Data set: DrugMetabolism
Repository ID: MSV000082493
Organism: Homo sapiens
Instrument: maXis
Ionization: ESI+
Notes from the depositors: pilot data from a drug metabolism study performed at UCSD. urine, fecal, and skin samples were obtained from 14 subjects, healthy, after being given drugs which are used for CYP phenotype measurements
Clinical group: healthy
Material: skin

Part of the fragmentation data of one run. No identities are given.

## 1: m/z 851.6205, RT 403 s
**+++ (> 50 %)** 283.264
**++ (10–50 %)** 99.077	101.092	108.081	115.074	117.086	137.103	157.121	159.135	166.128	175.131	233.173	234.175	262.198	284.268	291.214	291.717	349.261	425.312	791.658
**+ (≤ 10 %)** 87.035	176.138	213.152	221.142	224.167	247.162	251.184	309.221	320.235	327.292	349.759	367.274	541.403	657.469	792.662	847.637

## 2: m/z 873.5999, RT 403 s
**+++ (> 50 %)** 873.603
**++ (10–50 %)** 309.278
**+ (≤ 10 %)** 99.076	117.088	149.130	159.989	186.126	244.157	283.261	289.236	317.164	349.256	353.302	370.256	425.285	447.295	459.256	505.336	563.375	588.389	679.463	680.460	681.469	708.645	728.492	737.507	738.508	822.227	853.668	869.568	869.668	870.601	870.676	871.114	871.376	871.632

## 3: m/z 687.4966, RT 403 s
**+++ (> 50 %)** 108.081	117.087	175.131	233.174
**++ (10–50 %)** 87.039	99.076	101.092	115.071	137.104	157.120	166.126	173.152	195.148	204.153	214.154	291.217
**+ (≤ 10 %)** 81.026	115.108	118.091	159.136	176.135	185.133	186.121	195.801	215.148	224.169	231.192	234.179	243.175	262.195	349.258	367.270	407.302	425.314	483.354	541.397

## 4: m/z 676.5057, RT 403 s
**+++ (> 50 %)** 115.108	117.086	175.131
**++ (10–50 %)** 99.075	101.091	108.082	115.071	157.122	173.152	176.135	233.174	291.218	337.104	365.136	366.140
**+ (≤ 10 %)** 87.041	97.061	118.089	135.105	145.120	166.120	174.142	203.165	206.146	231.067	231.192	232.200	292.218	349.259	369.254	407.303	408.316	447.283	465.345	467.349	674.550

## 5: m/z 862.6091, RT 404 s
**+++ (> 50 %)** 309.280	858.672
**++ (10–50 %)** 99.076	101.092	117.087	157.099	175.129	186.121	215.143	244.167	273.186	302.206	389.249	447.289	505.335	621.419	679.452	737.498	853.587	858.582	859.676	860.682
**+ (≤ 10 %)** 156.094	157.118	159.133	233.174	310.283	331.231	360.246	387.241	448.303	506.336	563.375	622.434	795.543	859.082

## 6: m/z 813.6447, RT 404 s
**+++ (> 50 %)** 813.642
**+ (≤ 10 %)** 186.130	283.259	284.265	285.268	305.869	309.277	310.281	364.229	411.353	635.468	770.202	809.607	809.696	810.514	810.610	810.698	811.077	811.588

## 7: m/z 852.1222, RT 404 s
**+++ (> 50 %)** 233.174	283.263
**++ (10–50 %)** 101.090	108.082	115.072	117.087	157.121	166.122	175.130	204.154	234.178	262.196	284.266	291.217	349.260
**+ (≤ 10 %)** 87.041	99.074	116.074	118.091	127.144	133.082	137.102	159.134	195.145	271.203	291.717	320.233	415.352	425.315	465.339	483.353	541.392	609.459	657.475	791.667	849.611

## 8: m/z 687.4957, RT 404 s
**+++ (> 50 %)** 108.081	117.087	175.131	233.174
**++ (10–50 %)** 81.026	87.039	99.076	101.092	115.071	115.108	118.091	137.103	157.120	166.126	173.152	185.133	195.146	204.153	214.154	215.150	291.218
**+ (≤ 10 %)** 159.136	176.135	186.124	195.803	224.169	231.194	234.178	243.177	244.167	272.198	301.218	349.261	367.270	425.311	483.354

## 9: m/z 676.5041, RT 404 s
**+++ (> 50 %)** 115.108	117.088	173.152	175.132
**++ (10–50 %)** 101.092	115.071	174.155	233.172	291.216	365.137
**+ (≤ 10 %)** 97.096	99.077	108.081	116.076	118.090	133.082	137.105	145.119	157.117	159.135	173.122	176.135	203.163	204.153	231.161	231.192	232.188	234.178	289.237	292.226	337.101	338.105	349.264	366.137	465.339	674.534

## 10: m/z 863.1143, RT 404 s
**+++ (> 50 %)** 244.166	309.278	858.668	859.675
**++ (10–50 %)** 99.075	101.092	117.087	145.119	157.101	157.119	175.130	186.123	197.107	206.141	215.144	233.173	273.187	302.209	302.713	310.282	315.291	331.222	389.251	418.290	447.294	505.330	563.379	621.421	622.424	679.456	737.503	738.506	795.544	859.072	859.594	860.683

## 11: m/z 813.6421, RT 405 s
**+++ (> 50 %)** 813.641
**+ (≤ 10 %)** 283.262	284.266	309.278	310.283	362.268	496.833	679.483	809.618	809.691	810.602	810.696	811.691	811.831

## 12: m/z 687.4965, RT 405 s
**+++ (> 50 %)** 117.087	175.131	233.174
**++ (10–50 %)** 81.025	87.039	99.076	101.091	108.082	115.071	115.108	137.104	157.120	166.125	173.152	185.133	195.147	214.155	215.151	243.176	291.217
**+ (≤ 10 %)** 118.091	159.135	176.133	186.123	195.803	204.151	224.170	231.194	234.177	262.196	272.196	301.218	309.227	349.260	425.314	447.295

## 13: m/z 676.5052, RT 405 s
**+++ (> 50 %)** 115.108	117.087	173.152	175.131
**++ (10–50 %)** 116.112	174.154	231.196	233.174	365.134
**+ (≤ 10 %)** 77.053	81.066	87.039	97.096	99.075	101.092	108.082	115.070	118.090	135.098	157.120	166.127	176.132	203.161	204.154	231.155	232.183	234.179	283.261	291.214	292.221	307.265	337.105	349.260	366.135	407.300	465.342

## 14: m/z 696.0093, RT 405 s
**+++ (> 50 %)** 108.081	117.087	175.132	186.122	244.164	267.177	389.249	409.266	438.288	447.290	467.311	496.328	505.333	563.378	621.422
**++ (10–50 %)** 81.026	87.039	101.092	115.071	137.102	157.120	195.146	215.143	233.175	247.833	272.194	273.189	380.244	438.791	506.339	525.350	554.372	622.428	679.461	680.462	696.005

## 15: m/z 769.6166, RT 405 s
**+++ (> 50 %)** 769.616
**+ (≤ 10 %)** 99.069	108.081	117.091	157.119	177.116	189.166	261.143	283.265	284.272	290.203	309.279	310.285	487.324	513.372	765.585	765.671	766.417	766.543	766.593	766.682	767.592

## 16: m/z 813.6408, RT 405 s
**+++ (> 50 %)** 813.643
**+ (≤ 10 %)** 108.084	153.126	157.118	215.141	233.176	283.261	284.264	285.893	309.279	310.286	409.268	496.854	583.888	795.877	809.693	810.689	811.637

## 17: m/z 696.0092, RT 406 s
**+++ (> 50 %)** 99.076	108.081	117.087	175.130	186.124	215.144	247.829	409.269	438.289	496.330	696.008
**++ (10–50 %)** 81.026	101.091	115.107	137.104	157.121	166.127	173.152	214.154	233.174	244.165	267.176	272.195	273.187	380.247	389.253	409.768	438.788	447.294	467.308	467.813	505.339	525.351	621.421	679.461	693.555

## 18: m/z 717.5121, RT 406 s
**+++ (> 50 %)** 115.107	173.152	283.261	714.568
**++ (10–50 %)** 101.091	117.088	157.118	175.129	185.126	186.123	214.155	215.151	231.192	233.176	243.175	244.165	267.175	272.194	301.222	313.199	389.283	405.195	409.260	429.280	438.789	447.288	448.299	467.814	505.334	525.346	619.430	679.466	713.556	715.553

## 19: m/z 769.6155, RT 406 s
**+++ (> 50 %)** 769.615
**+ (≤ 10 %)** 85.097	175.132	215.112	233.177	271.001	283.262	284.265	309.276	383.387	447.282	545.159	565.530	698.487	736.472	765.638	766.586	766.663	767.601	767.662

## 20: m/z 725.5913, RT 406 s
**+++ (> 50 %)** 725.588
**+ (≤ 10 %)** 101.092	115.106	117.088	131.071	157.120	175.138	203.088	232.114	255.125	267.165	283.266	284.260	297.834	298.163	310.187	398.388	422.961	461.295	496.335	551.339	552.334	607.383	663.446	664.453	665.448	679.429	685.426	687.426	698.469	705.553	706.487	717.817	722.560	722.628	723.574

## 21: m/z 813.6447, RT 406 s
**+++ (> 50 %)** 813.642
**+ (≤ 10 %)** 117.086	157.101	183.211	207.019	215.128	217.014	247.838	283.264	284.271	285.264	309.279	313.200	399.220	438.303	467.309	493.862	641.435	699.491	764.937	809.370	809.622	809.705	810.619	810.686	811.565	811.650	811.695

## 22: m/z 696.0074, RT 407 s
**+++ (> 50 %)** 117.086	438.288	696.008
**++ (10–50 %)** 81.024	99.077	101.092	108.081	115.073	115.107	137.104	157.119	166.126	173.152	175.130	186.123	195.147	215.146	233.174	244.167	247.827	267.176	273.186	371.237	380.244	380.746	389.255	409.266	447.292	467.311	467.810	496.332	505.334	525.353	583.397	621.418	679.459

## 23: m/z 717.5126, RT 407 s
**+++ (> 50 %)** 115.105	173.152	713.558	714.557
**++ (10–50 %)** 81.027	87.041	99.077	101.092	115.072	117.087	157.119	175.129	185.135	214.154	215.145	231.193	231.222	233.172	241.195	243.174	244.171	247.833	267.172	272.197	272.701	283.265	301.218	323.258	408.251	409.266	409.767	427.318	505.330	525.357	563.398	715.558

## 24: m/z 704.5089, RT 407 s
**+++ (> 50 %)** 117.087	175.132	283.263
**++ (10–50 %)** 99.076	101.093	108.081	115.074	115.107	137.103	155.076	157.120	166.125	173.153	213.121	232.111	233.174	247.831	261.135	284.269	291.218	328.178	349.266	357.204	365.139	444.263	465.344	563.376	700.991
**+ (≤ 10 %)** 87.038	176.132	193.771	231.190	367.269	407.307	679.472

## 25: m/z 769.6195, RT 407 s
**+++ (> 50 %)** 769.616
**+ (≤ 10 %)** 108.080	117.085	133.083	206.135	235.159	269.225	283.261	284.272	285.271	309.278	310.279	373.752	663.469	765.604	765.662	765.695	766.590	767.493	767.590	767.638

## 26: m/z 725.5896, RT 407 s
**+++ (> 50 %)** 725.590
**++ (10–50 %)** 723.577
**+ (≤ 10 %)** 117.087	166.123	175.133	195.149	233.114	233.177	262.181	273.173	283.270	284.262	291.211	298.835	309.229	309.277	327.087	397.381	398.384	409.349	481.234	495.043	495.277	551.335	561.333	578.535	607.404	608.394	663.455	664.452	664.694	665.464	685.442	686.430	698.466	717.813

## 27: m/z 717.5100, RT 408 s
**+++ (> 50 %)** 115.108	173.152	713.557	714.559
**++ (10–50 %)** 99.074	101.093	116.110	117.087	157.117	174.157	175.132	176.132	185.133	186.124	214.154	233.172	243.174	272.196	272.696	283.263	715.562
**+ (≤ 10 %)** 81.027	87.037	108.082	115.073	231.192	284.267	302.206	325.216	330.234	429.280	487.325	505.331	663.459	679.463	680.465

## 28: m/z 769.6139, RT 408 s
**+++ (> 50 %)** 769.616
**+ (≤ 10 %)** 81.028	157.119	177.118	224.172	228.998	235.160	265.184	283.262	284.267	285.274	309.277	310.283	331.091	346.862	750.932	765.659	766.545	766.656	767.594	767.673

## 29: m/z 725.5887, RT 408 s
**+++ (> 50 %)** 725.589
**+ (≤ 10 %)** 101.090	115.077	117.087	166.123	175.133	204.152	231.202	241.221	243.171	261.129	262.190	290.158	307.262	309.279	327.235	328.214	339.316	368.187	397.382	411.365	412.370	439.206	504.304	551.332	607.379	643.407	663.454	664.468	677.447	698.993	703.932	718.455	722.640	723.577	723.682

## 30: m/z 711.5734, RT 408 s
**+++ (> 50 %)** 711.573
**++ (10–50 %)** 175.131	227.198
**+ (≤ 10 %)** 99.076	108.081	115.071	117.087	137.104	157.120	158.122	166.128	186.121	196.139	204.155	215.140	224.166	228.208	232.118	233.175	244.166	253.848	291.216	302.205	365.134	389.245	447.294	505.336	563.368	597.303	621.418	622.423	679.459	680.456	708.591	709.598

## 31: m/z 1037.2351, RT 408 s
**+++ (> 50 %)** 117.087	175.132	186.124	215.143	233.173	244.165	273.187	302.211	331.228	447.298	563.386	621.419	679.464	737.498	795.543	853.586	911.621
**++ (10–50 %)** 87.038	101.091	115.073	157.102	157.119	206.139	235.157	264.182	291.214	360.250	389.268	418.294	505.346	534.378	738.500	796.544	854.585	969.672	1027.716

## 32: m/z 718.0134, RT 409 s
**+++ (> 50 %)** 173.152	283.262	714.562
**++ (10–50 %)** 81.021	99.076	101.091	115.107	116.110	117.087	157.118	175.131	185.115	186.124	214.156	231.193	243.178	247.830	272.198	272.699	273.180	284.266	301.220	305.866	330.239	330.745	397.379	429.290	524.336	554.875	563.373	621.415	679.460	715.565	715.806
**+ (≤ 10 %)** 137.104	325.219

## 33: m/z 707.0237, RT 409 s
**+++ (> 50 %)** 117.086	175.131	283.262
**++ (10–50 %)** 99.076	101.092	108.082	115.071	115.108	137.105	157.120	166.127	173.153	176.131	195.148	204.151	227.200	233.173	273.185	284.263	291.214	365.137	409.268	505.341	621.423	704.480	704.967	705.161	705.472
**+ (≤ 10 %)** 87.038	159.136	267.175	290.155	305.872	447.292	679.481	704.835

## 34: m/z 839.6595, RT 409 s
**+++ (> 50 %)** 839.656
**++ (10–50 %)** 283.264
**+ (≤ 10 %)** 90.059	101.069	117.085	124.081	133.083	175.134	185.126	191.179	209.133	215.005	221.142	223.076	245.140	283.192	284.265	301.268	307.721	309.278	310.281	311.266	373.252	459.396	475.322	530.335	587.384	620.381	653.471	710.309	730.501	763.972	802.465	835.700	836.706	837.698

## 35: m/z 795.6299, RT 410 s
**+++ (> 50 %)** 795.631
**++ (10–50 %)** 283.265	284.267
**+ (≤ 10 %)** 83.068	99.072	115.072	117.088	137.112	157.107	157.131	169.047	177.113	215.153	228.208	239.243	267.169	281.827	283.222	291.220	293.191	306.207	309.281	310.283	311.290	351.230	380.257	409.266	415.345	438.283	447.284	583.394	609.450	641.887	791.671	792.686	793.636

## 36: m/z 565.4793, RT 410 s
**+++ (> 50 %)** 565.480
**+ (≤ 10 %)** 83.016	108.082	117.058	117.087	137.105	166.129	167.102	175.135	201.014	202.960	210.120	227.131	232.086	248.717	250.152	282.279	285.246	289.135	299.304	313.277	327.333	328.342	485.382	486.352	486.388	487.398	488.239	507.245	515.288	523.284	544.499	551.526	562.347	563.404	563.510

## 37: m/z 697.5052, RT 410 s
**+++ (> 50 %)** 233.175	247.829	267.176	305.871	409.268	438.287	438.790	467.310	467.813	496.330
**++ (10–50 %)** 81.026	99.076	115.108	117.087	157.103	157.119	175.131	186.123	215.146	248.161	273.185	302.212	313.197	380.246	389.254	409.766	447.291	496.829	505.339	525.356	525.856	563.376	583.392	617.458	621.422	679.456

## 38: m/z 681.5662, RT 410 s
**+++ (> 50 %)** 108.082	117.087	175.131
**++ (10–50 %)** 87.039	99.076	101.092	115.071	137.104	157.120	166.126	204.151	233.173	291.217	365.135	681.563
**+ (≤ 10 %)** 115.106	118.091	135.097	158.124	159.135	173.115	173.153	176.136	195.148	231.158	234.175	262.199	309.227	337.106	349.259	367.270	425.318	483.354	541.387	599.434	679.547

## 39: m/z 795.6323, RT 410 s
**+++ (> 50 %)** 795.633
**++ (10–50 %)** 283.263
**+ (≤ 10 %)** 87.040	115.076	117.089	175.135	207.017	224.171	233.168	241.185	249.150	284.263	285.265	286.859	302.210	309.271	310.142	310.283	313.273	350.213	403.256	415.352	438.813	460.375	467.305	513.351	522.876	525.359	563.375	583.381	610.456	641.967	791.677	792.266	792.706	793.702

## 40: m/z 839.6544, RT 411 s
**+++ (> 50 %)** 839.657
**++ (10–50 %)** 283.262
**+ (≤ 10 %)** 85.098	117.090	142.101	142.992	175.133	201.134	233.175	271.260	283.126	284.266	285.265	305.876	306.202	309.275	310.282	311.281	415.347	417.129	418.357	465.364	475.261	501.366	548.337	569.055	581.468	591.384	679.284	689.424	790.353	835.702	836.708	837.457	837.561	837.649
